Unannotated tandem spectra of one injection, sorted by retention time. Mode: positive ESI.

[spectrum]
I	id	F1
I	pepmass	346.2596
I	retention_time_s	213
123.078; 143
125.098; 135
135.116; 127
139.112; 191
144.009; 371
153.130; 231
155.109; 143
159.117; 127
162.021; 259
173.130; 131
211.167; 135
213.188; 135
214.190; 124
227.089; 179
229.088; 147
253.141; 135
256.135; 124
291.195; 143
330.178; 227
332.151; 207
344.242; 199
346.259; 1000

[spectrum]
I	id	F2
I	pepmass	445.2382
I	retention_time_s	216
141.035; 38
167.052; 52
170.117; 92
179.051; 72
189.033; 53
203.049; 33
210.104; 35
226.108; 43
228.105; 179
229.107; 37
231.171; 38
259.110; 33
270.083; 85
313.129; 33
329.118; 228
331.132; 1000
332.134; 182
333.131; 103
427.226; 63
428.241; 31
443.226; 180
445.239; 955

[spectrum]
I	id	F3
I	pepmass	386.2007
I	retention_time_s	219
111.079; 201
123.085; 144
127.075; 124
132.013; 381
156.073; 124
162.104; 120
165.035; 134
181.124; 124
205.122; 147
207.109; 124
207.175; 124
231.066; 194
249.182; 164
267.192; 167
270.079; 127
272.096; 1000
274.110; 421
275.121; 184
351.220; 130
371.201; 127
384.213; 137
386.202; 542

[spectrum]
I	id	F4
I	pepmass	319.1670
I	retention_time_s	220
93.052; 97
101.070; 259
129.064; 384
130.050; 1000
130.070; 147
131.053; 209
132.055; 112
135.116; 142
140.053; 87
147.077; 287
148.080; 160
153.129; 170
154.134; 112
162.016; 90
170.154; 152
176.082; 85
188.165; 274
273.218; 97
282.170; 304
299.197; 501
300.194; 190
317.207; 978

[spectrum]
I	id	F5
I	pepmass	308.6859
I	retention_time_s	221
81.064; 178
83.085; 285
85.028; 483
99.081; 351
116.016; 430
144.011; 450
144.097; 207
162.022; 1000
163.027; 215
163.113; 198
179.049; 645
181.120; 314
207.138; 207
220.164; 723
233.197; 174
241.109; 215
272.181; 174
298.204; 219
300.184; 360
300.684; 182
307.147; 186
308.686; 719

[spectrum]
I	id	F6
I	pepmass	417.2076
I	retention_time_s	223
99.046; 145
114.056; 132
116.017; 238
121.104; 150
123.082; 220
127.073; 132
130.051; 137
182.119; 141
183.139; 154
191.087; 150
203.138; 150
229.146; 167
231.062; 145
265.145; 238
303.085; 141
349.199; 154
365.219; 137
379.202; 163
381.228; 137
397.265; 225
400.177; 211
417.208; 1000

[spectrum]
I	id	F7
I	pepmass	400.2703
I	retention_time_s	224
85.045; 26
96.088; 24
133.071; 27
135.116; 24
139.078; 24
145.049; 73
193.160; 27
197.154; 64
218.090; 24
221.153; 30
223.062; 24
235.133; 26
236.050; 24
239.165; 31
268.172; 24
279.165; 25
284.075; 29
323.184; 31
337.131; 25
381.193; 27
398.122; 28
400.269; 1000

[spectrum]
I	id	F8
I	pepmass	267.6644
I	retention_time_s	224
76.039; 1000
98.106; 379
99.045; 414
104.994; 402
107.085; 540
116.018; 609
121.101; 356
127.075; 356
144.008; 552
144.085; 402
162.020; 724
162.111; 460
171.123; 402
177.165; 368
189.099; 379
189.129; 356
191.092; 437
195.170; 391
216.157; 379
231.145; 379
249.188; 414
258.169; 575

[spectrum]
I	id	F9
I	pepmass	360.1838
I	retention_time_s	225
107.084; 421
121.101; 566
137.131; 461
152.079; 448
153.092; 724
161.134; 461
163.076; 724
179.046; 421
183.112; 448
184.075; 513
195.099; 448
228.041; 434
238.219; 750
239.218; 461
246.158; 434
256.230; 553
283.197; 605
325.200; 777
325.242; 448
327.215; 619
341.148; 540
360.183; 1000

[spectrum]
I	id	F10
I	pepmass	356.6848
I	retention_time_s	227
84.043; 60
104.106; 378
109.063; 86
121.100; 94
139.118; 60
147.075; 151
161.134; 92
162.022; 207
175.113; 75
179.048; 423
184.072; 1000
185.079; 78
252.161; 60
258.111; 153
259.164; 161
266.160; 65
268.163; 84
305.694; 68
323.186; 64
329.214; 64
341.158; 70
355.169; 60

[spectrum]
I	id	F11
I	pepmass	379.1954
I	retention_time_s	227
112.091; 125
119.086; 115
122.091; 128
127.075; 108
133.106; 112
137.132; 152
139.110; 112
155.102; 179
157.101; 523
161.134; 115
163.147; 122
166.091; 115
173.150; 118
184.055; 108
199.162; 132
255.066; 162
257.080; 122
267.207; 115
281.229; 530
282.229; 155
377.189; 125
379.194; 1000

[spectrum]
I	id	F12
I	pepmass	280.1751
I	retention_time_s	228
81.071; 258
85.028; 492
97.108; 233
99.081; 842
100.084; 267
105.004; 350
108.050; 233
111.083; 267
119.083; 258
122.028; 483
135.111; 292
159.075; 292
162.027; 250
162.115; 300
179.139; 358
219.206; 242
220.165; 592
231.085; 300
244.163; 300
256.098; 250
258.169; 483
280.174; 1000

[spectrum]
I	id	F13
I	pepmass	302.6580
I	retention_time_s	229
88.042; 428
92.063; 184
105.074; 189
121.039; 342
122.025; 189
135.083; 224
137.040; 224
137.062; 383
139.049; 1000
150.091; 184
176.079; 168
185.106; 214
191.116; 255
203.116; 189
224.140; 179
233.143; 281
251.140; 179
253.143; 168
267.195; 291
279.149; 219
291.164; 168
294.155; 179

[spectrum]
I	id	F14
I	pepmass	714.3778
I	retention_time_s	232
104.107; 477
117.094; 38
179.105; 40
182.067; 38
184.072; 494
185.077; 51
211.175; 51
258.109; 48
263.093; 39
284.212; 39
313.109; 38
335.188; 57
335.261; 77
352.219; 48
353.270; 47
390.230; 56
524.555; 57
583.257; 38
696.355; 81
697.370; 76
698.355; 41
714.373; 1000

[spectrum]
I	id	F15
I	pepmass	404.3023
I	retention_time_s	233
83.049; 125
183.173; 136
187.096; 213
190.171; 125
203.131; 206
209.117; 121
217.091; 121
217.143; 254
218.152; 121
227.127; 202
228.135; 177
243.122; 254
245.112; 143
245.140; 191
271.965; 132
329.070; 121
351.215; 151
373.245; 129
385.221; 250
386.235; 151
387.202; 206
404.301; 1000

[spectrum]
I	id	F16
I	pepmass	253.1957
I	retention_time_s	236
99.043; 173
111.081; 178
118.094; 208
121.099; 144
133.087; 129
149.088; 149
151.076; 129
153.068; 163
155.082; 307
155.119; 124
155.142; 124
167.104; 153
171.113; 158
178.128; 153
183.098; 188
184.118; 168
197.130; 292
201.109; 149
211.144; 134
224.146; 134
242.100; 129
253.193; 1000

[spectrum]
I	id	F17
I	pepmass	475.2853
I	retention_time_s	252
130.906; 49
135.122; 48
137.132; 62
141.088; 59
161.134; 102
162.023; 411
163.028; 71
167.106; 71
179.049; 1000
179.143; 134
180.052; 92
181.043; 63
197.155; 79
241.196; 50
277.220; 48
280.225; 61
295.230; 102
296.227; 52
459.260; 79
473.215; 58
473.269; 227
475.284; 537

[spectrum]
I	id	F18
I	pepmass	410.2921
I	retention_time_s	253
99.045; 73
107.088; 125
109.102; 85
133.097; 73
144.104; 73
147.081; 89
163.150; 73
177.173; 102
183.101; 85
201.159; 76
204.102; 80
205.124; 127
215.188; 73
225.128; 100
242.162; 73
255.214; 169
256.219; 73
273.215; 82
353.179; 174
374.188; 76
393.207; 76
410.288; 1000

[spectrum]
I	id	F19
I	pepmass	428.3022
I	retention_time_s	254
93.070; 256
109.073; 312
125.098; 320
127.071; 256
135.079; 248
143.106; 280
151.144; 248
167.104; 272
182.124; 296
184.061; 336
203.093; 336
207.181; 264
233.164; 280
241.147; 248
249.119; 256
319.186; 272
338.175; 288
362.235; 256
394.081; 272
412.464; 312
413.185; 320
428.303; 1000

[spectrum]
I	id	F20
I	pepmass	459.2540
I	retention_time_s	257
99.081; 239
116.015; 142
149.143; 118
151.113; 179
162.018; 173
190.160; 112
217.193; 185
235.206; 127
263.080; 173
263.204; 239
355.230; 161
356.228; 142
423.224; 112
425.247; 188
439.272; 142
440.241; 200
441.239; 179
443.274; 127
456.227; 260
457.233; 133
457.329; 158
459.254; 1000

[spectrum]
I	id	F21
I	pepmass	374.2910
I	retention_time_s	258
103.040; 82
113.093; 77
140.828; 82
161.069; 90
167.112; 87
175.146; 79
177.166; 138
197.082; 98
200.167; 114
207.178; 82
232.047; 79
242.197; 85
257.216; 79
267.205; 87
277.209; 90
279.159; 93
310.284; 82
338.205; 82
355.179; 82
355.263; 159
372.267; 138
374.289; 1000

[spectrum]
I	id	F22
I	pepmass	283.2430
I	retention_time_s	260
81.070; 147
99.079; 200
101.059; 159
107.021; 294
107.050; 1000
125.090; 153
133.068; 288
163.117; 153
173.133; 153
177.160; 188
184.113; 200
189.129; 329
190.130; 165
191.082; 171
209.117; 159
216.139; 177
219.138; 171
255.191; 182
262.115; 171
265.135; 300
275.078; 206
283.240; 294

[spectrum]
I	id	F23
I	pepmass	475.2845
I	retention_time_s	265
95.085; 287
125.094; 133
145.102; 115
161.135; 136
162.022; 399
219.209; 126
240.236; 122
243.180; 157
247.203; 115
260.162; 164
300.246; 133
317.172; 147
337.232; 147
364.232; 129
365.229; 154
440.243; 262
446.708; 126
457.274; 427
458.267; 371
459.260; 199
472.258; 136
475.282; 1000

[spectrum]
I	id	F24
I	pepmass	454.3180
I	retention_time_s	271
93.074; 120
103.038; 91
104.108; 107
119.086; 107
137.093; 101
151.076; 104
155.124; 107
179.142; 107
201.247; 117
214.114; 107
231.125; 110
249.188; 98
251.100; 117
283.109; 95
354.297; 98
401.248; 98
435.199; 136
435.278; 104
452.233; 95
452.283; 161
452.306; 202
454.312; 1000

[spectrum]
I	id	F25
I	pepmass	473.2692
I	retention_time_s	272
99.047; 140
116.020; 148
119.089; 148
143.113; 144
145.097; 234
171.117; 148
175.148; 136
179.051; 175
212.117; 132
256.174; 152
259.202; 152
263.235; 136
271.089; 140
277.216; 136
278.221; 144
359.161; 358
370.235; 175
439.229; 234
455.257; 148
471.251; 257
471.353; 140
473.269; 1000

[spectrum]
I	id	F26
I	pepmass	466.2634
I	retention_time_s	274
93.073; 58
107.085; 70
149.060; 65
149.095; 58
157.103; 94
161.129; 83
171.114; 80
173.134; 58
175.152; 100
195.114; 77
197.132; 68
211.147; 71
227.129; 120
233.153; 86
255.131; 76
257.153; 82
293.176; 68
327.245; 82
341.104; 111
345.243; 185
346.252; 141
466.263; 1000

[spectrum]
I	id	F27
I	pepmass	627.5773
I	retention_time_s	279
126.098; 87
175.071; 87
235.142; 113
240.231; 1000
241.233; 215
251.245; 93
259.163; 87
268.042; 84
285.292; 93
293.219; 110
321.188; 90
343.296; 854
344.297; 148
365.212; 84
367.198; 84
387.239; 84
458.659; 110
475.226; 84
483.296; 105
521.198; 90
593.378; 99
606.389; 87

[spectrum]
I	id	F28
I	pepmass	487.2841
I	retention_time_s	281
102.094; 285
107.094; 245
137.128; 238
149.095; 232
162.021; 358
175.150; 232
181.112; 238
227.129; 338
231.174; 252
245.144; 324
245.225; 609
246.136; 411
263.236; 212
283.154; 377
284.155; 258
291.252; 258
348.670; 305
359.186; 278
384.248; 351
454.259; 219
485.252; 271
487.284; 1000

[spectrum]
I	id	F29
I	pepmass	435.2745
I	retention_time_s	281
95.051; 119
133.036; 115
133.098; 152
135.081; 201
139.046; 108
145.100; 108
221.103; 119
245.130; 175
262.157; 115
274.150; 149
275.164; 112
318.244; 126
336.201; 112
396.238; 112
399.238; 219
400.244; 190
416.176; 112
418.255; 160
425.236; 119
428.701; 112
433.257; 115
435.272; 1000

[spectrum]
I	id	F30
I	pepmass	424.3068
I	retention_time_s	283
95.049; 103
99.049; 135
99.083; 138
122.103; 138
150.098; 116
151.073; 91
163.125; 97
165.128; 100
172.120; 91
197.077; 91
217.197; 154
245.190; 132
309.211; 97
315.171; 91
333.209; 113
365.225; 185
385.201; 97
387.161; 91
387.201; 94
389.257; 107
422.164; 94
424.307; 1000

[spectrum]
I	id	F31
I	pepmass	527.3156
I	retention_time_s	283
97.063; 243
99.083; 326
111.081; 389
121.086; 215
135.093; 222
139.113; 229
145.100; 222
175.151; 312
189.159; 250
197.130; 222
199.148; 333
202.107; 229
235.133; 257
247.055; 236
369.276; 243
477.322; 229
493.397; 271
509.278; 236
509.350; 229
525.258; 389
525.300; 354
527.317; 1000

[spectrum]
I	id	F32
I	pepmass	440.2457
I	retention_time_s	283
85.037; 352
104.106; 319
125.056; 406
133.098; 352
136.088; 330
143.106; 352
149.054; 352
161.134; 330
173.140; 319
184.072; 396
203.140; 330
215.139; 341
265.135; 385
280.248; 319
282.132; 363
320.303; 440
350.115; 319
357.114; 341
381.221; 341
390.751; 319
424.284; 363
438.322; 1000

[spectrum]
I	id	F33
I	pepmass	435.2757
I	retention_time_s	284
95.085; 105
99.079; 108
107.084; 111
125.094; 105
136.083; 102
139.049; 409
140.056; 99
147.127; 105
157.048; 108
162.134; 111
238.138; 105
245.134; 130
294.234; 173
323.266; 121
340.274; 164
414.290; 115
415.236; 142
415.311; 142
417.261; 164
418.277; 115
433.257; 167
435.281; 1000

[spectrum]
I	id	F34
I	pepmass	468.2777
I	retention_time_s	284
123.115; 143
157.100; 143
161.099; 112
171.117; 110
179.107; 128
197.133; 126
201.163; 128
227.129; 258
275.163; 109
329.252; 132
339.263; 138
347.257; 130
414.300; 516
415.306; 200
423.271; 114
432.310; 465
433.312; 138
450.322; 141
453.245; 124
465.276; 105
466.318; 283
468.278; 1000

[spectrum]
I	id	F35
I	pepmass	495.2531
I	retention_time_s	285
130.069; 116
137.096; 188
139.045; 110
153.129; 101
159.060; 104
159.117; 101
162.022; 188
163.110; 176
185.127; 153
193.160; 107
233.092; 382
285.223; 139
373.256; 107
383.163; 465
385.169; 142
392.230; 208
479.347; 113
481.270; 156
493.240; 844
493.286; 217
493.360; 142
495.252; 1000

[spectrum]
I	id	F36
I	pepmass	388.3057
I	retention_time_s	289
81.070; 59
85.004; 78
85.031; 160
99.029; 71
121.090; 55
139.113; 51
145.052; 66
155.148; 55
157.087; 74
183.175; 74
185.121; 51
191.185; 62
207.166; 59
227.121; 89
243.098; 57
302.189; 64
307.161; 51
312.225; 51
314.181; 69
355.113; 60
386.287; 383
388.303; 1000

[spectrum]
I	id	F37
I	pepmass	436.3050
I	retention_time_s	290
91.057; 125
95.083; 172
119.087; 137
121.037; 273
123.116; 152
139.051; 1000
140.053; 277
141.123; 152
159.119; 129
183.178; 121
191.141; 152
195.177; 137
215.184; 129
223.120; 133
225.112; 238
260.218; 137
276.105; 133
337.742; 141
370.279; 141
417.268; 359
418.280; 250
434.282; 180

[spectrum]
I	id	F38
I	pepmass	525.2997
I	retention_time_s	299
81.068; 106
93.074; 112
128.015; 127
129.074; 97
133.098; 112
155.107; 209
162.023; 106
183.114; 142
193.088; 124
193.129; 112
193.165; 100
213.131; 100
213.158; 118
290.152; 139
320.212; 100
329.249; 103
425.766; 121
471.351; 100
491.386; 139
515.134; 106
522.347; 142
525.298; 1000

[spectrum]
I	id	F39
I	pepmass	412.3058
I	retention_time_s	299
85.039; 124
95.051; 109
120.040; 105
121.101; 189
135.121; 102
143.085; 109
158.975; 98
183.138; 102
191.180; 185
221.168; 138
266.265; 135
286.224; 109
335.223; 178
341.199; 105
374.207; 105
379.251; 124
392.256; 105
397.308; 124
401.109; 109
410.206; 116
410.287; 247
412.308; 1000

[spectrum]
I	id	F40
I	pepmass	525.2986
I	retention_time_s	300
100.048; 130
109.067; 119
157.087; 130
157.122; 119
161.133; 119
162.018; 148
165.125; 116
168.107; 116
171.118; 126
214.170; 116
291.045; 119
317.204; 119
325.198; 126
383.169; 130
394.231; 123
405.268; 116
412.276; 116
476.278; 116
507.292; 134
523.275; 137
523.312; 152
525.299; 1000

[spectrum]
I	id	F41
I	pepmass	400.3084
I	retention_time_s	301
95.084; 225
98.098; 200
111.111; 213
121.101; 181
141.107; 250
145.050; 300
165.163; 194
180.175; 175
181.155; 175
216.024; 175
230.088; 213
231.177; 175
233.182; 175
280.144; 188
290.152; 188
315.122; 206
325.237; 331
331.133; 200
343.207; 181
398.272; 200
398.306; 281
400.305; 1000

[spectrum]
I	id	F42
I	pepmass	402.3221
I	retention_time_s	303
85.028; 49
111.121; 30
126.141; 30
144.099; 32
145.079; 28
145.103; 31
146.054; 28
147.057; 33
170.099; 34
187.100; 30
215.110; 28
217.130; 33
223.208; 61
254.063; 32
325.237; 34
327.246; 29
368.253; 32
369.267; 28
385.280; 37
400.269; 36
400.308; 155
402.322; 1000

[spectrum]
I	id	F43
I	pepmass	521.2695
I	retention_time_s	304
109.094; 175
133.106; 204
137.115; 184
145.060; 252
159.119; 180
189.032; 257
211.101; 180
216.079; 214
233.097; 291
247.206; 170
295.096; 160
306.150; 160
350.227; 155
399.162; 155
409.174; 238
419.259; 189
427.285; 165
503.292; 233
518.319; 204
519.284; 413
519.331; 801
521.274; 1000

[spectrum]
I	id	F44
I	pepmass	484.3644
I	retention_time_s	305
112.081; 142
144.100; 175
147.081; 152
168.115; 161
175.133; 147
176.149; 142
181.089; 213
184.073; 185
201.160; 156
210.124; 142
211.136; 142
227.054; 142
241.077; 161
268.196; 147
281.251; 218
438.247; 156
441.380; 142
447.880; 152
469.352; 142
471.261; 147
482.255; 370
484.364; 1000

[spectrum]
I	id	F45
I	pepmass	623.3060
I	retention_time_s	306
81.068; 77
175.111; 94
181.125; 82
209.079; 114
227.128; 114
235.172; 82
250.151; 82
256.108; 77
267.116; 84
274.306; 92
291.164; 79
306.154; 77
355.186; 84
423.214; 87
435.197; 99
437.215; 117
438.213; 107
439.218; 82
620.390; 119
621.360; 87
621.390; 285
623.304; 1000

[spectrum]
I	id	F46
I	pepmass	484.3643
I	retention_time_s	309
93.056; 167
99.082; 152
105.072; 220
109.100; 157
111.083; 152
125.095; 356
133.105; 178
136.123; 173
166.135; 225
174.127; 162
201.151; 167
211.144; 157
227.140; 178
262.138; 167
276.103; 157
296.193; 209
313.216; 173
464.372; 162
467.309; 199
482.269; 173
482.311; 173
484.364; 1000

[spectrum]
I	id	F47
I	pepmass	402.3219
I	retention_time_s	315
85.029; 245
111.081; 64
138.049; 54
144.097; 64
145.031; 58
204.122; 88
211.208; 51
221.183; 51
229.144; 54
232.083; 47
245.134; 60
268.254; 54
269.266; 53
298.275; 169
299.283; 95
325.303; 45
337.169; 47
343.233; 51
366.230; 45
366.284; 58
380.199; 45
402.322; 1000

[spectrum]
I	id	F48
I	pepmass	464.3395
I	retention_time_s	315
93.067; 125
119.086; 70
127.114; 54
135.079; 62
139.052; 75
144.102; 58
162.137; 60
165.092; 58
171.116; 93
171.139; 56
171.183; 62
186.113; 52
189.135; 62
228.135; 71
248.168; 54
262.228; 56
285.229; 52
334.152; 52
378.260; 79
394.204; 54
462.337; 64
464.338; 1000

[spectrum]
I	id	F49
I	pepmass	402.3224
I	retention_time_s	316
99.049; 80
99.079; 77
117.958; 99
132.092; 110
143.109; 83
145.053; 110
151.113; 77
164.126; 72
183.171; 74
204.117; 69
207.141; 85
221.154; 94
241.215; 102
245.125; 102
295.144; 66
297.296; 74
298.274; 196
364.134; 88
364.229; 69
380.153; 77
400.731; 80
402.324; 1000

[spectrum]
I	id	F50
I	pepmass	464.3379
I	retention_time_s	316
95.090; 59
96.081; 59
99.080; 73
111.084; 63
153.080; 63
162.102; 71
165.095; 63
169.103; 67
194.153; 80
205.147; 67
232.138; 65
243.208; 71
264.083; 78
269.178; 61
287.223; 71
303.186; 65
368.651; 86
387.209; 71
462.242; 80
462.294; 84
462.388; 67
464.338; 1000

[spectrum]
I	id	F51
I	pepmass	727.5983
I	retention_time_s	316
140.043; 44
169.085; 40
189.102; 38
245.138; 41
255.191; 45
256.137; 46
268.264; 1000
268.318; 38
269.239; 78
269.268; 250
270.286; 37
318.191; 39
357.230; 44
357.274; 54
370.298; 61
371.327; 596
372.277; 38
372.334; 210
489.200; 38
504.344; 35
538.348; 35
725.451; 35

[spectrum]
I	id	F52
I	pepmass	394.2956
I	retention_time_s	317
85.027; 215
105.070; 187
107.078; 125
108.092; 103
121.064; 109
135.089; 100
144.102; 145
145.098; 106
173.130; 103
193.127; 103
215.124; 93
231.074; 100
251.164; 93
254.143; 103
256.175; 103
267.150; 106
270.274; 103
332.189; 100
335.249; 96
387.734; 116
392.281; 167
394.298; 1000

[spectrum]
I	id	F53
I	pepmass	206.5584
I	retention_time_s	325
81.031; 231
105.033; 1000
106.033; 185
149.097; 185
150.128; 481
160.994; 278
197.015; 194
198.017; 213

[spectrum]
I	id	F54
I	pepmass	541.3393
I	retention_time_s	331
83.049; 293
107.084; 345
127.109; 276
153.095; 293
157.088; 328
173.104; 293
175.151; 354
191.146; 267
209.126; 293
211.179; 319
227.128; 1000
229.135; 276
245.147; 267
249.119; 293
279.232; 284
299.197; 276
353.236; 440
399.241; 457
436.322; 284
449.309; 276
521.345; 362
541.338; 336

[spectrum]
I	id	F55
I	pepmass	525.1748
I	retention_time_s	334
89.058; 185
97.067; 168
107.087; 168
117.066; 217
123.080; 163
123.119; 174
125.102; 168
137.058; 168
139.110; 185
143.112; 179
150.050; 168
175.106; 228
177.170; 190
183.144; 239
227.128; 168
266.184; 196
282.178; 174
287.161; 201
327.198; 179
333.100; 207
385.284; 196
525.170; 1000

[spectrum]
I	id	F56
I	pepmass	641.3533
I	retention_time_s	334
91.055; 150
101.063; 159
125.094; 163
163.114; 199
189.113; 374
209.117; 203
213.116; 183
227.128; 1000
253.205; 187
282.292; 183
289.139; 146
311.221; 175
397.221; 167
397.301; 146
415.233; 642
416.242; 301
435.324; 154
453.248; 488
503.270; 146
623.343; 215
624.353; 167
639.321; 163

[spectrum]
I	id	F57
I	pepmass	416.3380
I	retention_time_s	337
84.045; 42
84.114; 58
85.008; 42
85.029; 121
85.067; 57
96.088; 57
97.065; 52
109.105; 49
125.098; 55
127.077; 45
134.058; 43
145.047; 98
162.119; 58
204.142; 48
228.171; 57
281.142; 52
284.196; 45
375.179; 46
401.293; 45
404.771; 48
414.315; 52
416.336; 1000

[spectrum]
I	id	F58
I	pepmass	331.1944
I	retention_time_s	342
91.053; 204
133.069; 147
145.098; 138
151.103; 147
164.077; 124
173.017; 133
189.126; 147
195.124; 142
228.077; 151
235.166; 138
248.262; 138
253.212; 1000
253.241; 133
254.301; 156
270.270; 124
272.166; 133
279.249; 124
313.135; 138
313.184; 476
314.242; 138
315.192; 124
331.194; 467

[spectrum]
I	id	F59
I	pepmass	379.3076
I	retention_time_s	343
99.115; 262
107.090; 294
129.065; 302
137.100; 270
151.090; 325
177.112; 421
183.101; 230
197.015; 230
197.138; 238
200.144; 262
229.176; 238
229.200; 270
229.212; 246
232.143; 262
236.203; 302
237.103; 302
239.145; 357
249.088; 333
263.102; 238
305.155; 540
363.247; 246
379.304; 1000

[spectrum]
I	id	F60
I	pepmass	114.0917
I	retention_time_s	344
86.257; 91
114.091; 1000

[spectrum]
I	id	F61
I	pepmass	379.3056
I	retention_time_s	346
77.945; 246
85.068; 254
101.073; 216
105.070; 202
126.100; 246
167.109; 202
189.162; 231
204.085; 216
234.904; 194
235.202; 261
239.150; 261
273.044; 202
297.240; 1000
298.192; 216
298.245; 537
299.263; 239
325.259; 194
359.248; 239
359.273; 299
360.263; 194
363.213; 202
379.304; 507

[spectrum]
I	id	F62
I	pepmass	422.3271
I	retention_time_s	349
91.053; 164
134.075; 258
137.098; 195
163.110; 170
188.098; 226
190.139; 239
199.171; 239
201.132; 189
241.181; 201
263.161; 176
320.280; 208
327.141; 233
334.166; 170
341.266; 220
342.238; 214
385.275; 176
403.281; 233
405.166; 195
405.268; 189
406.207; 176
420.344; 182
422.329; 1000

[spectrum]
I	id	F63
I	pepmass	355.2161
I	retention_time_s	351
85.099; 24
89.058; 42
89.074; 25
107.070; 1000
107.092; 24
107.119; 24
108.070; 67
114.086; 26
123.120; 24
126.990; 23
170.103; 28
183.136; 24
187.026; 260
190.092; 30
205.027; 38
214.225; 23
217.205; 28
275.258; 165
276.263; 24
336.287; 26
353.247; 26
355.217; 28

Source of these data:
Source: Homo sapiens
Instrument: maXis
Preparation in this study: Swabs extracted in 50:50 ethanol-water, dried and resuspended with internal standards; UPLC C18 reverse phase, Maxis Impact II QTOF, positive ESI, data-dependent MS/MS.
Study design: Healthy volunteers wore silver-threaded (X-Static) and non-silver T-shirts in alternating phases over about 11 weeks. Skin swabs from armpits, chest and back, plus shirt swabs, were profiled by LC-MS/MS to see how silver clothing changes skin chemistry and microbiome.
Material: skin swab, armpit
Time: Week 11
Method: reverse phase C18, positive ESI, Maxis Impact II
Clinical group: healthy
Project: Lululemon clothes study
